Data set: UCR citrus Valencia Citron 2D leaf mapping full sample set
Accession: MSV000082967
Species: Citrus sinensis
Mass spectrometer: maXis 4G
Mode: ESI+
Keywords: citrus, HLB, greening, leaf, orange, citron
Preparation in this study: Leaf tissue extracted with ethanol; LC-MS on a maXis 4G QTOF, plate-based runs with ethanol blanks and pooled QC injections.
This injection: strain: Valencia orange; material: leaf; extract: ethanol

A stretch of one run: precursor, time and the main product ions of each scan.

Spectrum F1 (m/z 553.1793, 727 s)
mz,intensity
553.174,100
551.360,8
551.250,6
551.154,6
550.635,15
537.992,11
535.520,3
480.994,8
472.982,5
435.866,5
433.949,6
413.791,5
387.874,5
385.741,4
385.116,3
379.097,4
372.096,7
299.316,6
227.046,5
215.990,6
200.136,3
153.135,5
115.964,15
109.060,8
74.938,6

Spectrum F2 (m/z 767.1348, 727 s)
mz,intensity
767.138,100
765.438,4
763.526,5
763.336,3
733.670,3
729.128,5
708.892,3
708.240,4
707.185,3
693.973,3
666.319,4
641.558,6
637.560,3
637.490,4
633.235,5
583.085,4
581.104,3
580.109,4
579.120,4
568.052,4
565.076,7
564.086,5
550.028,4
477.997,4
462.159,7
419.993,11
418.990,4
401.973,4
346.787,5
301.053,4
265.019,4
241.097,4
230.096,8
225.049,7
223.066,12
167.057,3

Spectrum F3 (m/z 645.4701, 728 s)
mz,intensity
645.466,100
643.471,5
643.206,4
642.468,5
587.463,8
583.601,3
578.796,6
520.407,4
519.401,5
515.350,5
507.417,4
482.121,3
430.988,7
390.234,3
389.225,15
372.101,5
353.799,3
334.208,14
333.214,25
329.208,11
207.136,7
155.020,5
145.063,7
80.946,5

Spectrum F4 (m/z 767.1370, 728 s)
mz,intensity
767.136,100
765.518,2
764.252,2
747.800,2
740.048,2
729.156,2
728.168,2
727.484,4
711.355,2
710.502,2
655.131,2
626.972,2
612.464,2
581.112,4
491.054,2
476.986,2
473.923,2
441.305,2
438.080,3
429.163,2
425.307,2
423.740,2
415.040,2
395.861,2
359.031,2
311.209,3
244.162,2
226.040,2
223.062,2
198.955,3
175.136,2
150.046,2
149.023,3
135.055,2
134.102,2
92.982,2

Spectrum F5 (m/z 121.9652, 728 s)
mz,intensity
121.966,100
117.978,4
111.029,7
103.954,4
81.046,4

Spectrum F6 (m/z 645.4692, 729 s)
mz,intensity
645.469,100
643.521,18
643.103,9
567.729,6
543.390,5
521.410,7
519.407,10
502.009,9
477.822,11
466.656,9
457.398,8
420.971,6
392.015,7
389.230,27
388.201,5
380.725,5
375.082,9
345.970,10
333.200,11
313.270,10
312.759,5
208.910,7
208.254,15
186.901,7
162.134,7

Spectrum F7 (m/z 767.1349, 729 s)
mz,intensity
767.131,100
765.467,4
765.021,4
640.504,3
638.461,3
601.964,5
580.098,5
579.106,4
569.049,3
567.085,4
527.295,6
491.058,7
481.420,7
478.981,4
476.344,4
433.293,4
431.072,5
430.293,6
430.077,3
402.318,3
401.981,3
391.188,5
370.961,4
359.063,4
359.026,3
345.971,3
306.026,4
286.031,6
253.193,5
223.047,5
210.085,5
201.031,4
185.964,7
181.979,3
117.089,4
91.050,4

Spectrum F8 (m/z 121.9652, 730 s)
mz,intensity
121.964,100
94.065,13

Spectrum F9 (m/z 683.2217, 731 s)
mz,intensity
683.225,100
641.832,5
552.321,7
524.813,8
505.099,4
488.341,7
443.754,6
429.280,8
408.952,5
389.963,6
384.703,6
371.109,9
360.035,8
357.068,5
355.722,5
355.071,9
353.005,8
347.260,6
330.919,10
329.158,7
328.959,4
286.990,6
266.995,7
242.836,8
237.149,10
231.123,4
227.030,7
225.041,6
208.035,7
193.004,6
168.031,11
164.109,10

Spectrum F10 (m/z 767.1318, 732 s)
mz,intensity
767.136,100
765.021,4
764.552,4
764.226,3
764.014,3
763.510,6
763.011,3
752.314,3
714.366,3
708.176,3
697.747,3
696.467,2
674.417,3
581.109,3
560.511,4
548.944,2
543.357,4
451.219,3
429.089,3
422.965,3
418.990,2
403.113,3
371.108,4
355.071,3
327.143,2
300.047,3
297.101,3
289.141,3
284.811,2
270.912,3
228.991,2
227.041,2
225.069,2
223.060,3
113.037,2
87.085,4

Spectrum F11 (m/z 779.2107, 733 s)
mz,intensity
779.216,100
775.291,12
775.155,16
679.282,10
655.507,12
651.454,18
608.573,9
604.664,9
599.333,10
521.365,11
485.968,12
441.282,9
424.734,14
373.095,23
372.106,12
355.067,22
348.898,9
302.057,20
300.055,13
299.059,28
285.005,15
284.958,22
269.970,10
268.961,12
268.010,11
248.103,10
239.090,9
227.034,11
224.073,15
205.070,13
149.046,13
148.999,14
135.096,10
107.966,10
100.083,12
91.058,12

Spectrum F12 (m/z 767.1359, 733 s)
mz,intensity
767.136,100
765.524,4
764.558,2
764.509,3
763.578,2
763.522,4
754.025,2
752.292,2
720.822,2
701.620,3
671.495,3
639.497,3
599.260,2
592.507,3
582.113,2
518.385,2
478.987,2
466.737,4
464.291,3
419.938,2
373.116,3
372.098,2
371.101,6
357.051,2
356.069,3
344.975,4
299.066,3
287.815,2
244.995,3
235.160,3
200.116,3
194.008,3
169.047,4
150.043,3
149.044,2
140.071,2

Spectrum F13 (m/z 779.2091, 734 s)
mz,intensity
779.208,100
777.541,9
739.327,9
693.986,13
684.770,8
576.845,9
535.448,8
517.762,12
492.061,9
448.132,11
431.079,11
430.088,14
373.138,14
373.093,10
371.108,12
361.316,11
358.069,11
357.067,18
356.068,13
355.076,18
348.972,10
343.995,11
303.016,9
299.064,11
295.896,11
286.006,9
285.013,18
271.080,9
239.086,11
226.043,13
225.061,9
223.070,8
209.003,8
173.110,11
87.981,9
86.043,13

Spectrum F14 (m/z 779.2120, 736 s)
mz,intensity
779.209,100
777.031,3
693.998,6
635.555,3
505.106,5
455.210,3
447.176,4
447.134,5
446.121,7
445.118,5
431.074,3
430.086,3
374.099,4
373.097,6
372.101,14
371.101,12
359.061,3
359.028,6
357.074,8
355.067,5
301.055,3
300.066,4
299.072,5
297.083,4
286.015,7
285.018,5
281.050,4
246.906,3
243.093,3
225.043,7
224.066,3
223.065,6
211.011,4
169.039,4
167.054,4
164.006,3

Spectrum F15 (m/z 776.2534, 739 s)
mz,intensity
774.501,13
772.511,11
577.268,13
445.129,53
429.092,20
373.097,34
372.118,12
371.179,12
371.100,93
361.017,25
360.034,14
359.040,12
357.076,20
356.108,15
356.066,50
355.076,58
341.017,20
318.928,13
301.066,11
300.062,48
299.089,22
299.061,100
285.008,37
283.032,18
281.048,13
269.987,11
267.974,12
254.986,17
242.847,13
228.995,11
228.024,10
225.043,27
209.004,18
200.122,18
167.053,20
149.049,13

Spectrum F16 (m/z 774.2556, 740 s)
mz,intensity
771.143,12
770.122,8
723.943,9
695.471,7
654.458,8
503.107,10
447.112,11
446.112,11
445.115,27
429.082,9
374.111,8
373.093,22
372.100,31
371.101,100
371.059,9
359.026,29
357.073,6
356.069,23
356.030,6
355.072,46
301.061,7
300.074,21
300.040,8
299.062,45
297.082,21
287.016,6
285.005,21
281.048,11
269.013,6
251.970,6
239.094,7
227.027,8
225.042,31
223.063,18
215.996,7
191.001,7

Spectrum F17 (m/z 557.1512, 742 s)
mz,intensity
557.152,100
554.683,2
554.564,5
554.395,4
553.385,2
548.496,2
471.347,2
449.126,2
434.845,2
431.109,2
392.111,2
380.888,1
375.092,2
374.102,2
373.112,3
371.104,3
358.066,3
312.135,2
305.939,1
302.971,1
302.073,2
299.089,3
297.164,3
291.817,2
286.011,4
284.249,2
282.282,2
261.196,2
240.109,2
227.039,2
225.045,3
223.065,3
210.007,2
206.913,2
196.863,2
184.891,3

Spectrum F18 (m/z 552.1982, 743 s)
mz,intensity
550.622,16
549.463,11
538.009,11
445.132,13
431.088,20
430.081,11
429.087,9
373.091,18
372.109,25
371.142,10
371.104,100
359.031,13
357.079,28
356.058,9
355.071,72
341.016,9
300.067,17
299.061,80
298.084,11
297.085,22
295.896,9
285.018,24
283.029,23
281.052,22
268.018,12
267.996,14
267.282,11
267.001,23
240.086,9
239.094,24
226.040,22
225.045,78
224.049,9
223.062,69
207.038,24
133.014,9

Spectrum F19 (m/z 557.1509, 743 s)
mz,intensity
557.152,100
535.647,1
431.088,2
430.100,1
417.757,1
375.091,2
374.106,2
373.094,1
372.100,2
361.080,2
359.074,2
358.067,4
357.068,3
356.078,3
355.070,1
339.106,1
311.298,1
301.069,2
299.059,3
295.900,2
287.009,2
285.991,2
285.006,2
284.271,1
267.017,2
266.990,2
239.092,4
227.040,5
226.049,2
225.043,2
225.011,1
223.062,2
168.055,1
163.909,1
149.057,3
91.056,2

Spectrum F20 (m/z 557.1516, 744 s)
mz,intensity
557.152,100
555.324,2
555.147,3
550.739,2
499.261,5
447.122,3
437.099,2
373.074,4
372.103,3
371.093,5
364.953,3
359.081,3
358.063,3
357.062,2
356.082,3
315.924,5
311.295,3
301.076,4
299.057,5
298.311,9
298.083,7
297.094,4
283.058,2
273.909,3
268.992,4
239.092,3
239.067,3
227.038,5
226.883,3
226.047,3
225.044,3
224.058,4
223.063,7
209.002,5
82.943,2

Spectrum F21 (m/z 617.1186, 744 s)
mz,intensity
617.120,100
615.572,2
613.499,2
602.501,3
559.481,2
533.719,2
419.959,3
357.068,6
356.074,4
351.207,2
344.954,2
303.056,2
301.058,5
300.063,2
299.077,7
299.027,2
298.085,5
297.069,2
289.008,2
285.814,3
285.004,2
284.820,2
283.036,2
282.818,2
268.981,3
261.172,3
248.996,3
227.048,3
226.046,3
225.045,5
224.070,2
208.011,2
207.035,5
176.975,2
135.963,3
99.078,2

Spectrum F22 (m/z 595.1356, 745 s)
mz,intensity
593.184,7
592.228,6
487.299,7
477.814,7
393.976,4
373.114,7
357.077,13
356.073,14
355.071,54
305.239,5
302.030,4
301.060,20
300.061,45
299.062,100
299.024,7
297.082,44
285.009,22
283.030,27
281.053,14
281.023,4
268.985,7
266.998,8
235.016,5
234.175,4
227.033,8
226.043,11
225.043,43
224.064,10
223.060,39
207.027,7
203.995,4
195.127,4
171.019,4
169.043,6
167.979,5
164.898,5

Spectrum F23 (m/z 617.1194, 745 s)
mz,intensity
617.120,100
615.596,1
614.436,1
614.167,2
613.166,1
612.154,1
603.029,1
550.054,1
549.406,1
385.750,1
378.303,1
375.082,2
371.100,3
364.260,1
357.064,2
356.070,4
303.061,1
302.053,1
301.060,2
300.065,3
299.061,5
298.078,3
297.074,1
290.212,1
286.011,1
285.005,1
281.050,1
227.040,5
226.058,1
225.041,1
224.064,2
223.061,3
207.032,1
205.990,1
173.166,1
115.111,1

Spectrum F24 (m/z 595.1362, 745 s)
mz,intensity
593.257,6
539.136,8
462.754,6
427.816,6
425.182,5
402.919,5
374.086,5
373.090,7
371.107,13
357.065,5
356.071,30
356.031,7
355.072,66
301.081,7
300.063,22
299.062,100
298.084,26
297.084,51
297.049,5
285.008,12
283.025,10
281.050,11
280.990,7
268.970,7
265.017,12
250.967,5
241.951,5
227.033,12
226.052,5
225.044,47
224.070,6
223.064,21
209.005,9
207.031,8
167.055,6
92.055,6

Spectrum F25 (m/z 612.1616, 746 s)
mz,intensity
610.186,10
608.921,8
539.385,7
461.964,10
436.032,9
374.071,10
373.083,18
372.113,9
371.099,14
358.060,15
356.072,35
355.067,69
301.065,21
301.024,8
300.057,10
299.816,12
299.061,100
298.084,22
297.080,74
286.019,7
285.012,16
283.034,25
283.001,7
281.055,18
268.990,10
266.999,17
265.140,7
227.026,8
226.042,20
225.042,47
224.066,10
223.063,42
209.029,14
207.034,13
191.005,7
81.069,7

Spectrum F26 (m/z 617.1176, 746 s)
mz,intensity
617.118,100
615.434,1
614.924,1
614.200,2
596.923,1
592.414,1
557.149,1
465.333,1
373.101,2
372.104,1
361.020,1
359.074,1
357.071,4
356.078,3
355.073,3
338.113,1
329.960,1
301.067,2
300.056,1
299.083,3
299.060,5
297.101,1
297.080,2
288.024,1
286.014,1
243.121,1
227.028,1
226.039,1
225.039,2
224.074,1
223.063,4
216.001,1
207.027,1
173.153,1
152.966,1
117.092,1

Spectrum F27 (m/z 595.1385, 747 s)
mz,intensity
593.301,6
555.143,6
533.242,6
400.977,7
372.103,6
361.236,7
356.078,10
355.097,10
355.065,41
325.121,10
317.758,6
310.306,17
300.063,30
299.063,100
298.080,19
297.089,21
285.005,12
284.314,7
283.028,22
282.046,6
281.080,6
281.054,20
268.010,12
255.150,9
249.006,7
238.147,7
233.172,7
228.981,7
227.037,8
226.068,8
226.045,13
225.044,34
223.066,30
191.001,7
149.042,7
115.961,5

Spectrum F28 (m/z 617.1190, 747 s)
mz,intensity
617.121,100
613.152,2
597.127,2
559.523,2
446.914,2
434.243,2
375.090,2
374.095,2
373.125,3
373.091,4
367.251,2
358.076,2
357.069,6
356.072,3
355.068,9
302.151,2
302.058,2
301.210,2
301.060,4
300.057,4
299.057,6
298.079,4
297.080,8
281.049,2
268.983,2
240.094,1
233.177,2
227.036,2
226.043,3
225.046,7
223.060,6
209.011,2
207.033,3
173.159,2
138.109,2
90.966,2

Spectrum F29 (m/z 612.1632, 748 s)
mz,intensity
603.360,13
596.128,23
579.078,9
375.058,9
374.108,13
373.077,12
371.089,25
359.009,11
357.081,11
357.060,14
356.070,24
355.122,13
355.070,70
300.065,22
299.112,10
299.065,100
298.080,28
297.083,92
286.995,9
285.005,15
283.040,9
281.049,17
270.964,10
268.979,12
266.999,28
256.941,9
227.044,14
226.039,20
225.044,73
223.062,59
209.012,20
208.028,10
207.029,14
189.017,13
149.044,11
99.046,10

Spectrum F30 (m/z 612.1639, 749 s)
mz,intensity
612.168,25
610.422,20
609.200,22
493.293,10
403.775,12
373.078,28
372.100,11
371.101,44
357.056,19
356.071,30
355.072,93
355.031,17
326.963,9
301.062,34
300.061,23
299.064,100
298.091,17
297.083,82
285.017,12
283.054,13
282.052,17
281.220,12
281.052,28
229.003,10
227.021,10
226.045,15
225.042,34
224.064,12
223.060,90
209.005,16
207.036,31
178.143,13
168.071,9
99.989,9
91.055,16
85.092,10
